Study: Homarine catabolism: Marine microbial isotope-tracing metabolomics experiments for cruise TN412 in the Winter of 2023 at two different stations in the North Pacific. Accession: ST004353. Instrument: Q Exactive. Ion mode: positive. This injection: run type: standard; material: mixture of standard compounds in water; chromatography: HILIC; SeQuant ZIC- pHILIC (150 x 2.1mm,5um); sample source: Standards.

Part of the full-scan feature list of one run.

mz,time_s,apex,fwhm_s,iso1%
239.985,856,5.2e4,62,-
96.089,857,1.5e5,193,-
207.124,857,1.1e5,6,-
64.017,857,9.0e4,4,-
94.066,857,8.3e4,7,-
101.035,857,7.6e4,8,-
116.071,857,7.4e4,6,-
108.056,857,7.2e4,6,-
272.970,857,5.5e4,10,-
96.056,857,5.4e4,6,-
129.077,857,3.7e4,7,-
123.067,858,2.7e5,9,-
94.546,858,1.7e5,14,-
195.975,858,6.5e4,19,-
179.997,858,6.0e4,10,-
308.991,858,3.5e4,44,-
89.072,859,3.4e5,5,-
122.072,859,3.2e5,6,-
99.056,859,3.2e5,6,-
84.056,859,2.6e5,6,-
103.087,859,2.6e5,6,-
95.061,859,2.5e5,6,-
156.077,859,2.4e5,6,-
127.073,859,2.3e5,5,-
113.071,859,2.3e5,6,-
114.067,859,2.2e5,7,-
111.056,859,2.1e5,5,-
125.071,859,2.0e5,6,-
103.051,859,1.9e5,6,-
60.065,859,1.8e5,358,-
87.056,859,1.7e5,6,-
136.062,859,1.7e5,6,-
190.108,859,1.6e5,6,-
160.097,859,1.6e5,5,-
195.088,859,1.5e5,6,-
96.958,859,1.4e5,6,-
90.092,859,1.4e5,95,-
84.045,859,1.4e5,6,-
109.076,859,1.3e5,4,-
125.082,859,1.3e5,6,-
100.051,859,1.3e5,6,-
166.098,859,1.2e5,6,-
102.056,859,1.2e5,6,-
126.041,859,1.1e5,635,-
132.102,859,1.0e5,6,-
176.093,859,9.5e4,6,-
142.061,859,9.0e4,6,-
72.045,859,9.0e4,6,-
95.025,859,8.8e4,6,-
111.067,859,8.6e4,6,-
73.533,859,6.6e4,23,-
142.086,859,5.3e4,12,-
223.987,859,4.6e4,70,-
88.076,860,2.9e5,48,-
60.058,860,5.7e4,6,-
106.114,860,3.7e4,20,-
114.956,861,1.7e5,132,-
95.050,861,1.4e5,7,-
241.019,862,1.4e5,113,-
183.029,863,3.3e5,627,-
105.114,863,7.6e4,13,-
215.164,863,4.1e4,12,-
185.026,863,3.2e4,99,-
113.110,864,6.7e4,8,-
110.097,864,3.7e4,13,-
60.082,865,8.8e4,16,-
60.058,865,4.9e4,24,-
91.030,865,4.1e4,31,-
279.002,865,3.3e4,38,-
103.832,865,3.0e4,21,-
105.104,866,1.5e5,17,-
95.050,866,1.4e5,13,-
488.041,866,6.6e4,23,-
101.028,866,3.4e4,17,-
229.950,866,3.2e4,8,-
95.546,866,3.0e4,26,-
140.004,867,3.3e5,6,-
240.022,867,1.3e5,112,-
142.002,867,1.0e5,91,-
192.954,867,4.8e4,10,-
648.885,867,3.2e4,15,-
83.061,867,3.1e5,27,-
90.526,867,9.8e4,39,-
221.024,867,3.6e4,43,-
102.034,868,1.4e5,9,-
115.095,868,3.4e4,41,-
94.546,869,1.5e5,13,-
165.071,869,1.4e5,277,-
425.045,869,1.1e5,28,-
353.936,869,4.6e4,26,-
118.123,869,3.5e4,20,-
233.981,870,5.1e4,107,-
138.028,870,4.3e4,19,-
208.967,870,3.1e4,17,-
101.028,871,4.1e4,13,-
94.546,873,1.6e5,41,-
113.110,873,8.3e4,11,-
84.045,873,3.4e4,29,-
247.961,874,3.0e4,20,-
501.914,875,5.3e4,60,-
124.004,875,3.2e4,7,-
232.984,876,5.1e4,36,-
212.939,876,3.6e4,44,-
117.103,876,3.2e4,12,-
92.037,877,3.4e5,10,-
77.039,878,5.1e4,30,-
113.109,879,6.4e4,4,-
242.020,879,4.7e4,51,-
238.988,880,5.1e4,108,-
647.884,882,3.5e4,48,-
140.004,883,3.2e5,15,-
95.050,883,1.3e5,8,13
352.981,883,4.5e4,26,-
80.050,884,6.5e4,47,-
416.979,886,3.2e4,9,-
253.952,887,3.9e4,12,-
113.110,890,6.4e4,21,-
243.017,890,3.1e4,9,-
101.026,892,1.8e5,4,8
95.050,892,1.3e5,11,-
105.074,892,3.0e4,31,-
88.076,892,2.6e5,50,-
60.058,893,3.9e4,11,-
102.022,894,2.7e5,53,-
499.952,896,3.1e4,19,-
93.041,897,3.0e4,83,-
178.123,899,3.3e4,38,-
125.045,902,1.3e5,757,-
308.991,902,3.7e4,28,-
92.037,903,3.6e5,50,-
140.004,903,3.3e5,31,-
240.142,903,3.8e4,48,-
91.030,903,3.7e4,20,-
95.050,904,1.6e5,16,-
99.532,909,7.3e4,43,-
167.047,911,7.1e4,42,-
258.955,913,5.8e4,19,-
113.110,914,6.6e4,21,-
224.979,914,5.2e4,16,-
244.975,914,3.9e4,12,-
83.061,915,2.6e5,30,-
244.024,915,1.9e5,16,-
284.004,915,6.1e4,19,-
260.001,915,4.1e4,16,-
276.965,915,3.9e4,15,-
260.988,916,4.4e4,18,-
218.975,917,8.5e4,15,-
348.968,917,5.2e4,19,-
246.021,917,3.4e4,14,-
174.113,917,3.3e4,33,-
179.981,917,3.1e4,14,-
116.017,917,7.4e4,173,-
112.062,917,6.0e4,17,-
304.978,917,3.1e4,19,-
95.050,918,1.5e5,8,-
94.546,918,1.5e5,30,-
221.008,918,1.3e5,15,-
125.020,918,1.2e5,77,-
226.180,918,3.1e4,24,-
242.977,919,9.2e4,17,-
75.056,920,2.3e5,17,-
241.943,920,3.0e4,24,-
146.980,921,8.3e4,120,-
77.039,922,5.9e4,56,-
224.037,922,3.1e4,57,-
112.051,925,3.0e4,9,-
118.035,927,1.5e5,132,-
168.990,927,8.1e4,11,-
93.070,927,6.1e4,173,-
150.979,927,4.0e4,9,-
142.002,928,8.2e4,37,-
95.050,929,1.5e5,11,-
83.038,930,7.5e4,33,-
273.012,930,3.5e4,9,-
60.058,933,3.8e4,13,-
113.110,934,7.1e4,16,-
319.115,937,3.7e4,81,-
95.050,938,1.7e5,21,-
98.995,938,5.6e4,148,-
101.028,938,4.8e4,23,-
257.267,939,3.7e4,9,-
94.546,940,1.3e5,20,-
253.016,940,4.9e4,8,-
83.061,941,2.5e5,27,-
195.025,941,1.1e5,10,-
149.117,941,3.5e4,6,-
113.110,942,7.9e4,6,-
77.039,942,7.4e4,12,-
235.057,942,4.4e4,11,-
79.019,943,3.0e4,80,-
73.077,944,9.9e4,6,-
141.114,944,4.8e4,6,-
140.082,944,3.6e4,9,-
128.082,944,3.0e4,6,-
113.109,945,6.0e4,7,-
60.058,949,4.3e4,10,-
140.004,950,3.4e5,27,-
282.030,950,4.1e4,44,-
329.965,950,3.0e4,35,-
196.961,950,3.0e4,127,-
